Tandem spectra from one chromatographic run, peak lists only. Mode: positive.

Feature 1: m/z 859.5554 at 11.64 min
(147.151,52),(223.234,57),(224.265,55),(227.055,102),(244.051,69),(251.263,52),(263.316,56),(265.290,52),(266.085,85),(318.041,53),(412.359,71),(415.494,51),(449.471,75),(494.783,63),(556.547,57),(557.116,58),(569.157,55),(570.606,62),(586.498,52),(671.782,53),(703.191,60),(814.747,53),(814.953,53),(832.920,1000),(833.928,231),(856.936,66),(857.166,52),(857.930,75)

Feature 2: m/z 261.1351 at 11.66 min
(202.870,913),(213.955,826),(259.173,1000),(259.215,1000)

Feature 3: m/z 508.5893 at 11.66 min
(146.111,557),(159.003,534),(173.068,523),(267.835,432),(297.183,534),(327.724,500),(379.702,443),(414.365,420),(436.309,478),(437.349,591),(438.334,489),(439.258,466),(489.907,420),(492.661,489),(504.702,409),(505.488,341),(506.447,489),(506.674,1000)

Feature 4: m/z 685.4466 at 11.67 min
(141.159,84),(149.064,67),(216.176,78),(227.257,67),(228.998,63),(261.180,63),(269.235,70),(277.223,68),(289.198,73),(295.809,71),(314.344,86),(333.184,68),(363.006,73),(457.367,80),(485.700,73),(499.381,73),(517.517,71),(521.141,88),(601.446,83),(617.564,73),(617.646,83),(652.548,83),(664.659,71),(670.924,76),(681.681,75),(682.560,93),(683.589,1000),(685.443,68)

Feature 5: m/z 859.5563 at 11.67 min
(148.033,95),(227.014,75),(243.085,75),(266.023,76),(269.218,87),(269.290,75),(284.156,73),(299.266,73),(322.241,76),(352.868,78),(380.241,75),(417.276,73),(434.379,75),(439.241,85),(449.399,114),(466.393,73),(494.668,80),(528.446,80),(587.542,85),(589.140,73),(592.348,75),(713.782,73),(726.961,73),(772.664,87),(832.735,1000),(833.740,310),(857.759,246),(857.867,90)

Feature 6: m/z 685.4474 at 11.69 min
(158.968,103),(169.083,94),(197.061,100),(207.138,107),(243.173,92),(244.113,114),(266.019,92),(297.267,107),(336.927,94),(384.225,92),(413.260,98),(419.221,103),(441.226,100),(473.410,109),(494.574,109),(504.293,94),(505.303,98),(526.408,111),(563.421,98),(584.327,98),(617.510,138),(620.465,114),(664.449,111),(666.784,100),(667.524,111),(683.279,122),(683.435,1000),(683.869,120)

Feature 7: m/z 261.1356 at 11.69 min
(103.054,40),(186.090,38),(205.115,49),(206.057,49),(219.096,42),(224.082,49),(258.276,42),(259.086,32),(259.120,92),(259.158,78),(259.283,53),(261.132,1000)

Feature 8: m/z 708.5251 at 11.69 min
(230.207,56),(301.233,55),(307.113,98),(383.147,78),(439.206,408),(465.334,55),(494.550,105),(495.267,1000),(495.329,63),(496.268,371),(497.265,127),(498.291,76),(526.248,66),(551.330,450),(552.331,149),(583.908,62),(607.392,337),(608.395,146),(609.398,91),(629.508,60),(631.525,67),(663.452,587),(664.463,326),(665.457,96),(704.481,67),(705.504,457),(706.515,480),(708.515,762)

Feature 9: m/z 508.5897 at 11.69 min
(133.084,60),(141.163,51),(171.064,68),(213.107,59),(226.954,95),(256.303,132),(284.323,55),(286.305,49),(296.283,55),(304.979,55),(335.103,56),(357.112,69),(362.920,57),(370.857,56),(371.164,75),(402.396,52),(421.224,52),(439.134,64),(441.299,53),(466.508,57),(467.195,51),(467.492,109),(477.285,60),(505.791,53),(506.064,59),(506.261,52),(506.579,49),(508.583,1000)

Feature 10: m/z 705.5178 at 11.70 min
(122.099,65),(163.077,62),(163.148,73),(226.950,132),(362.933,122),(383.144,56),(384.135,58),(430.913,133),(437.188,56),(439.203,374),(469.913,54),(495.265,1000),(496.271,203),(507.668,54),(551.329,577),(552.343,123),(602.580,58),(607.390,215),(608.390,103),(639.406,54),(663.454,550),(664.454,394),(665.464,79),(686.438,62),(701.548,91),(702.408,106),(702.483,75),(703.500,94)

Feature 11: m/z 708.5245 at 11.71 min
(158.963,30),(383.137,108),(384.141,34),(411.276,39),(439.204,394),(440.209,122),(440.983,31),(449.261,30),(495.267,963),(496.268,397),(497.274,62),(498.304,36),(549.314,33),(551.330,644),(552.331,296),(553.330,82),(607.391,162),(608.395,81),(609.401,47),(663.454,1000),(664.458,470),(665.461,78),(666.461,48),(686.784,35),(704.530,42),(705.512,180),(705.774,33),(706.510,170)

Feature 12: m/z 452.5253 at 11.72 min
(133.093,76),(173.025,45),(185.116,61),(187.033,60),(201.093,56),(226.265,60),(256.297,65),(258.078,60),(275.183,47),(327.121,76),(343.332,64),(365.157,49),(385.189,50),(393.195,54),(394.075,50),(398.406,49),(415.188,50),(437.330,60),(449.270,72),(450.269,114),(450.467,61),(452.520,1000)

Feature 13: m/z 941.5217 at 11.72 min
(214.175,109),(226.952,171),(277.178,266),(341.145,105),(447.822,109),(465.189,224),(523.608,105),(543.225,121),(549.468,109),(572.267,121),(599.237,139),(626.260,456),(627.258,171),(628.256,391),(629.247,119),(702.871,137),(774.463,171),(775.441,129),(776.448,105),(777.464,212),(900.480,1000),(901.487,413),(902.486,480),(903.490,431),(922.492,107),(937.557,147),(938.562,230),(939.565,185)

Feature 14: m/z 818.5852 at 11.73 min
(151.149,246),(156.135,208),(158.193,184),(161.110,184),(165.096,188),(270.106,198),(270.986,232),(284.125,203),(323.130,203),(361.148,198),(476.789,213),(488.881,232),(497.163,343),(524.227,237),(542.327,966),(544.371,222),(595.328,256),(685.429,942),(686.326,203),(686.439,420),(705.483,232),(720.571,217),(813.165,222),(815.067,348),(815.509,1000),(815.653,246),(816.329,242),(816.516,894)

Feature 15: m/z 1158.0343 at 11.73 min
(149.818,67),(217.047,47),(217.106,41),(226.954,56),(243.114,46),(253.073,38),(325.194,39),(344.199,39),(362.928,36),(469.930,35),(492.792,39),(494.567,1000),(495.571,643),(496.565,54),(497.304,31),(498.889,99),(499.197,45),(544.952,42),(607.392,37),(618.529,32),(665.459,41),(673.414,36),(715.555,46),(726.465,36),(797.498,36),(891.552,35),(1058.652,36),(1158.019,75)

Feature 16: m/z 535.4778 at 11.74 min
(98.031,423),(175.193,433),(178.169,495),(226.950,1000),(254.277,412),(262.879,474),(265.962,464),(266.987,485),(282.283,402),(282.314,474),(283.263,381),(284.291,474),(296.337,495),(305.799,392),(353.109,412),(363.162,392),(381.797,577),(393.679,474),(426.800,474),(453.771,464),(454.793,433),(467.249,443),(503.300,402),(515.522,423),(532.459,783),(532.543,495),(533.322,660),(533.535,722)

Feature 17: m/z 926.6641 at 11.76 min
(257.224,270),(261.128,295),(262.098,108),(263.043,113),(263.124,129),(264.151,130),(265.956,136),(269.212,164),(362.923,149),(494.552,121),(519.337,164),(546.315,140),(562.334,168),(564.362,119),(590.345,834),(591.347,554),(592.357,123),(607.374,104),(645.264,123),(685.441,132),(834.553,104),(851.560,178),(852.572,168),(880.602,1000),(881.601,452),(882.616,217),(883.608,104),(924.554,161)

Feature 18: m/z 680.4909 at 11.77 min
(247.232,43),(250.255,45),(282.817,43),(352.398,46),(383.143,88),(401.939,43),(409.270,46),(427.301,47),(439.106,46),(439.201,361),(440.205,73),(494.868,44),(495.264,1000),(496.263,472),(497.281,44),(520.594,51),(551.322,229),(552.331,283),(553.324,51),(607.390,242),(608.377,130),(647.900,51),(663.452,998),(664.453,289),(665.459,192),(677.402,57),(677.465,54),(678.466,73)

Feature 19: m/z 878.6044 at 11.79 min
(148.981,54),(205.126,49),(212.929,62),(213.143,90),(215.086,49),(215.127,56),(217.038,43),(217.104,1000),(217.141,54),(218.105,103),(219.107,83),(257.233,43),(311.301,56),(323.204,45),(332.168,45),(362.922,42),(365.132,50),(509.942,41),(540.318,43),(556.326,48),(557.310,42),(567.915,43),(721.428,45),(832.544,160),(833.560,186),(851.892,43),(874.631,45),(875.580,68)

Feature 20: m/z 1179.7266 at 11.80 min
(195.771,58),(226.952,56),(283.323,68),(294.938,62),(362.927,93),(365.189,67),(388.480,54),(430.916,190),(444.789,54),(516.471,73),(517.260,1000),(517.416,79),(518.265,520),(518.526,67),(519.259,114),(519.425,86),(522.591,235),(523.587,137),(524.603,75),(634.892,101),(641.564,59),(686.458,104),(770.877,59),(799.260,67),(971.462,59),(1042.819,62),(1103.226,67),(1177.468,58)

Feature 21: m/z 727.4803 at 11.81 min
(685.436,1000),(686.440,502),(687.441,111),(688.449,39)

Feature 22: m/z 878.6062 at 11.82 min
(167.078,61),(213.151,65),(214.081,68),(214.105,56),(215.091,56),(217.105,1000),(263.128,67),(349.291,60),(363.914,71),(401.941,60),(418.284,60),(453.293,61),(463.246,62),(466.535,82),(556.304,57),(605.344,61),(607.392,60),(609.218,65),(621.348,62),(743.499,64),(800.480,80),(832.546,306),(833.565,333),(834.556,72),(835.543,60),(874.696,65),(875.738,64),(876.528,61)

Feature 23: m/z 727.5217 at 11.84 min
(119.114,49),(136.115,15),(159.008,12),(173.121,12),(227.012,14),(271.241,12),(294.284,16),(313.259,12),(402.948,14),(496.771,13),(525.977,13),(590.995,12),(611.622,12),(665.213,12),(677.705,14),(681.649,13),(685.187,14),(685.471,12),(685.600,1000),(686.604,407),(686.705,13),(686.799,14),(687.609,81),(688.610,32),(698.580,14),(721.283,13),(724.814,12),(725.713,16)

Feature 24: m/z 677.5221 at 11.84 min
(135.035,259),(151.112,223),(200.994,217),(227.015,269),(243.194,217),(246.289,275),(259.299,238),(266.041,212),(374.978,212),(380.363,243),(397.132,217),(439.309,560),(440.299,275),(494.685,223),(495.388,855),(496.384,383),(540.413,217),(551.457,435),(595.451,212),(607.535,394),(612.114,223),(647.867,373),(656.769,275),(659.634,217),(663.618,1000),(664.617,560),(675.132,223),(675.730,456)

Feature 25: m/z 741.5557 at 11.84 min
(143.143,647),(159.001,729),(198.042,612),(217.173,659),(223.219,635),(239.299,1000),(244.008,482),(317.167,470),(326.951,506),(359.251,470),(363.015,529),(389.332,553),(393.348,482),(406.982,482),(431.018,635),(456.429,659),(463.365,565),(470.049,517),(496.936,506),(508.248,506),(534.474,482),(537.977,494),(538.036,506),(589.018,506),(604.123,635),(671.573,612),(671.630,776),(737.686,717)

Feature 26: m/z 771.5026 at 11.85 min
(108.108,839),(122.124,452),(128.142,379),(158.999,564),(227.006,983),(229.013,419),(287.259,371),(350.257,339),(355.282,371),(363.010,629),(431.018,1000),(432.020,556),(450.402,355),(453.406,355),(499.025,347),(567.027,976),(602.651,411),(622.385,411),(703.708,500),(704.046,395),(704.622,508),(722.679,556),(726.666,387),(767.726,363),(767.878,355),(769.709,363),(769.800,524),(769.860,484)

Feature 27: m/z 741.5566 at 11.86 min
(107.146,454),(122.153,537),(130.050,389),(159.040,426),(201.058,472),(227.061,639),(266.087,574),(299.333,408),(363.093,704),(430.052,408),(431.122,528),(437.449,454),(438.078,408),(461.450,417),(470.143,750),(473.148,519),(487.528,639),(494.790,519),(538.170,398),(545.521,408),(551.585,435),(573.393,435),(609.175,435),(671.667,426),(737.867,500),(738.495,426),(738.851,398),(739.853,1000)

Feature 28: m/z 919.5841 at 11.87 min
(91.101,263),(95.964,253),(201.047,237),(227.063,374),(259.205,231),(261.257,342),(305.039,258),(363.103,237),(365.356,247),(428.271,263),(467.535,1000),(489.539,268),(491.501,247),(494.792,374),(508.837,295),(511.549,837),(537.473,437),(538.488,437),(556.488,237),(563.705,247),(602.620,274),(609.555,242),(612.591,263),(678.327,274),(851.977,374),(893.031,263),(917.013,326),(917.982,468)

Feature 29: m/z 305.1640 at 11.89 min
(167.143,960),(207.137,980),(223.118,900),(273.264,720),(303.249,1000),(303.281,960)

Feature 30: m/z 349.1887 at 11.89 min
(108.966,609),(113.111,703),(160.206,641),(233.123,672),(306.374,609),(347.283,578),(347.328,687),(347.407,1000)

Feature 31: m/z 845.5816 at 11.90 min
(76.944,388),(183.147,466),(201.252,524),(215.211,418),(227.054,476),(240.127,388),(281.289,398),(285.276,388),(377.384,359),(419.510,379),(423.487,524),(432.394,418),(470.145,408),(479.550,495),(545.616,398),(565.562,757),(569.588,903),(570.593,826),(571.600,573),(574.641,398),(596.733,457),(775.913,388),(825.987,379),(841.927,1000),(842.941,826),(843.061,388),(843.925,981),(844.073,388)

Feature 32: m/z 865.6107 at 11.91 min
(130.047,92),(173.103,344),(174.107,260),(218.024,106),(257.077,81),(260.298,81),(275.294,119),(277.263,87),(319.374,119),(327.266,88),(348.238,112),(360.405,98),(363.089,88),(397.479,92),(409.435,108),(431.116,117),(449.478,1000),(450.482,369),(451.479,81),(452.708,83),(567.172,87),(806.985,92),(823.957,194),(824.962,133),(835.949,81),(862.962,110),(863.003,163),(863.961,108)

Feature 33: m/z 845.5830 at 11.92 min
(175.114,269),(198.062,289),(227.059,550),(300.245,423),(321.009,269),(371.433,289),(391.458,295),(414.461,369),(422.500,376),(447.951,376),(479.471,356),(494.792,309),(495.833,302),(505.537,275),(525.270,302),(558.581,295),(563.513,289),(564.523,369),(565.519,362),(569.398,316),(569.588,1000),(570.584,443),(573.628,396),(780.433,443),(842.926,523),(843.166,416),(843.912,638),(843.994,517)

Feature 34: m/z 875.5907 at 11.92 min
(173.097,230),(174.107,217),(266.088,230),(293.296,318),(294.295,378),(315.257,212),(328.257,240),(348.275,212),(362.393,295),(425.509,221),(441.540,212),(447.498,1000),(448.507,235),(449.477,318),(450.490,415),(465.454,258),(546.541,221),(567.143,212),(595.569,249),(671.804,217),(672.814,217),(703.276,226),(805.004,212),(828.065,226),(872.134,212),(872.969,290),(873.021,456),(873.974,304)

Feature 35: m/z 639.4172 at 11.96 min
(134.055,940),(159.038,606),(260.238,651),(279.267,727),(344.391,591),(363.114,637),(366.110,621),(367.108,682),(371.397,637),(391.378,909),(413.423,667),(433.105,591),(453.376,576),(469.441,606),(482.771,864),(483.747,637),(509.857,697),(522.844,576),(523.855,606),(569.593,833),(570.585,637),(573.613,788),(592.571,576),(595.793,758),(635.792,803),(636.927,621),(636.997,818),(637.815,1000)

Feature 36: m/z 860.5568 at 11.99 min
(122.122,221),(158.995,225),(175.071,239),(360.314,230),(388.942,216),(423.346,279),(423.389,203),(431.014,212),(433.371,198),(447.384,207),(449.306,225),(452.671,279),(460.386,329),(523.719,198),(538.344,194),(550.442,198),(571.430,1000),(572.425,351),(586.448,216),(587.374,212),(635.019,194),(693.415,203),(731.844,212),(757.782,212),(795.803,207),(845.590,243),(845.745,230),(857.875,221)

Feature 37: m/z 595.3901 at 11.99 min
(99.982,474),(125.087,505),(167.089,577),(169.138,495),(171.104,515),(189.204,392),(227.003,722),(252.930,505),(271.174,382),(337.262,433),(363.005,804),(375.280,763),(376.030,474),(385.233,505),(474.054,536),(493.663,443),(494.679,443),(520.742,413),(525.415,1000),(525.468,536),(527.130,485),(547.313,413),(550.699,423),(561.679,382),(562.500,443),(578.686,485),(592.683,773),(592.775,567)

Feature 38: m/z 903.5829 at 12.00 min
(227.002,178),(251.138,60),(363.011,87),(402.403,68),(431.015,87),(460.391,75),(462.389,70),(481.350,68),(537.375,60),(561.375,60),(567.033,94),(571.422,110),(572.425,153),(591.394,101),(592.401,134),(623.439,90),(635.015,105),(635.061,71),(658.649,64),(703.027,74),(771.028,62),(844.751,61),(860.745,1000),(861.748,551),(862.758,354),(863.767,81),(899.897,77),(901.805,155)

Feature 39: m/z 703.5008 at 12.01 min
(63.921,50),(149.096,43),(158.965,182),(226.950,235),(227.956,77),(294.936,61),(362.927,185),(399.384,53),(401.937,41),(414.308,75),(430.914,552),(431.924,83),(466.532,53),(494.570,55),(498.907,142),(566.885,139),(661.477,50),(662.483,62),(663.460,81),(699.508,59),(699.632,71),(700.423,49),(700.525,48),(700.724,41),(701.398,87),(701.488,56),(701.969,41),(703.492,1000)

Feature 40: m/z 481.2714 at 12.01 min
(188.200,681),(345.911,597),(355.726,722),(431.386,597),(434.446,514),(435.326,556),(436.481,542),(441.302,1000),(442.302,403),(447.271,514),(478.229,528),(478.326,417),(478.499,542),(478.533,431),(479.174,486),(479.233,736),(479.309,569),(479.536,389),(479.740,667)

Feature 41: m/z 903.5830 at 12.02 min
(122.091,87),(226.951,168),(243.080,83),(265.958,88),(291.924,85),(294.939,142),(362.926,253),(441.259,87),(448.273,90),(498.896,85),(524.833,88),(563.263,99),(571.290,201),(572.296,90),(591.258,170),(623.280,132),(770.856,168),(771.500,130),(819.631,85),(831.698,94),(839.557,97),(860.545,1000),(861.547,536),(862.552,269),(878.537,94),(901.570,163),(901.623,88),(903.574,373)

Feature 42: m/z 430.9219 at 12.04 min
(130.018,68),(157.018,102),(159.000,214),(184.929,73),(203.158,83),(206.242,71),(227.004,1000),(227.061,70),(228.015,62),(229.010,172),(245.906,77),(254.206,77),(277.908,70),(287.142,79),(295.013,112),(295.184,68),(350.344,102),(362.265,75),(363.008,73),(385.326,71),(388.164,75),(415.349,75),(425.081,79),(428.325,75),(428.384,102),(429.260,75),(429.367,133),(429.420,317)

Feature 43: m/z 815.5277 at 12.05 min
(108.107,488),(151.182,500),(268.157,476),(272.053,732),(285.286,512),(305.237,500),(308.019,476),(371.242,549),(473.004,524),(494.697,536),(518.576,500),(541.029,500),(541.940,500),(543.469,756),(565.585,488),(695.747,500),(708.675,500),(724.323,488),(747.743,524),(748.733,549),(754.873,512),(765.025,598),(811.718,549),(812.705,610),(812.764,512),(812.969,1000),(813.697,926),(813.882,683)

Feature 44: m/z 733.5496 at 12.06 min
(133.128,41),(159.038,126),(195.232,41),(227.057,125),(363.097,129),(407.465,40),(431.114,216),(459.556,53),(494.799,73),(495.791,60),(522.845,59),(577.996,46),(601.549,40),(641.424,45),(661.837,50),(667.846,91),(687.821,1000),(688.751,45),(688.822,561),(689.821,153),(690.821,52),(729.803,46),(729.850,46),(729.985,53),(730.924,42),(731.064,41),(731.766,78),(731.869,185)

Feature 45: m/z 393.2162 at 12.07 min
(148.911,317),(159.041,1000),(173.160,267),(222.215,345),(227.059,944),(257.192,267),(293.274,267),(304.003,246),(327.098,275),(355.134,282),(390.093,246),(390.439,261)

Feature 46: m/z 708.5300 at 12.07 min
(159.036,355),(161.047,280),(219.240,255),(220.057,220),(227.053,215),(243.253,225),(291.327,210),(298.362,225),(335.366,215),(363.094,225),(364.431,240),(400.467,210),(466.750,545),(494.795,360),(495.502,275),(495.792,235),(496.506,300),(502.082,290),(541.151,220),(578.202,220),(661.857,260),(663.753,320),(674.480,220),(684.453,250),(705.132,245),(705.833,1000),(706.138,220),(706.834,880)

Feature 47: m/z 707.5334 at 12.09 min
(159.037,262),(175.194,115),(187.239,144),(220.936,120),(227.060,120),(277.311,120),(278.313,142),(295.085,126),(299.009,136),(317.365,118),(323.369,118),(363.103,118),(389.442,128),(435.154,118),(441.531,118),(454.521,115),(463.469,147),(466.767,144),(495.500,187),(496.516,195),(568.191,120),(615.221,126),(663.766,177),(682.436,128),(703.823,177),(705.127,139),(705.738,155),(705.837,1000)

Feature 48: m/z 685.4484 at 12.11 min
(159.015,71),(175.116,61),(183.215,61),(227.005,166),(271.236,60),(363.016,95),(380.009,110),(399.401,61),(422.389,63),(439.157,70),(442.421,61),(451.430,64),(473.010,61),(494.664,65),(547.438,85),(550.371,63),(558.004,65),(558.385,84),(605.407,63),(643.645,65),(651.719,81),(654.863,71),(681.635,63),(682.547,61),(682.795,79),(683.595,1000),(683.706,132),(683.781,111)

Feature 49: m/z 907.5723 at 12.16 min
(226.951,245),(253.134,147),(362.934,67),(430.907,67),(434.161,61),(446.170,77),(460.187,66),(533.206,70),(535.230,257),(536.236,176),(551.231,59),(552.231,103),(561.215,118),(569.236,59),(579.222,1000),(579.299,63),(580.225,435),(581.230,182),(593.247,77),(611.254,177),(612.244,115),(628.240,109),(629.261,477),(630.263,262),(702.844,71),(903.559,86),(904.572,63),(905.578,63)

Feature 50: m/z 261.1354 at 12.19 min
(170.084,54),(217.990,71),(231.898,67),(259.077,61),(259.118,114),(259.217,64),(261.132,1000)

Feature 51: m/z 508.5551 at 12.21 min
(102.089,21),(116.099,19),(226.954,21),(241.071,18),(242.290,19),(256.264,134),(257.270,43),(259.121,22),(266.897,20),(283.211,18),(284.292,58),(301.220,17),(304.997,21),(306.950,19),(312.324,28),(313.332,21),(321.862,18),(324.348,22),(381.177,23),(388.035,20),(391.839,21),(421.212,20),(437.239,21),(439.155,26),(468.366,20),(485.385,21),(506.576,54),(508.548,1000)

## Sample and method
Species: Cyanobacteria
Mass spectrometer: maXis
Preparation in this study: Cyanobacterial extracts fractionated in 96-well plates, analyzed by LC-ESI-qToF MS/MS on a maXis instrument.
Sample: method: LC-ESI-qToF MS/MS, maXis
Project: Cyanobacteria
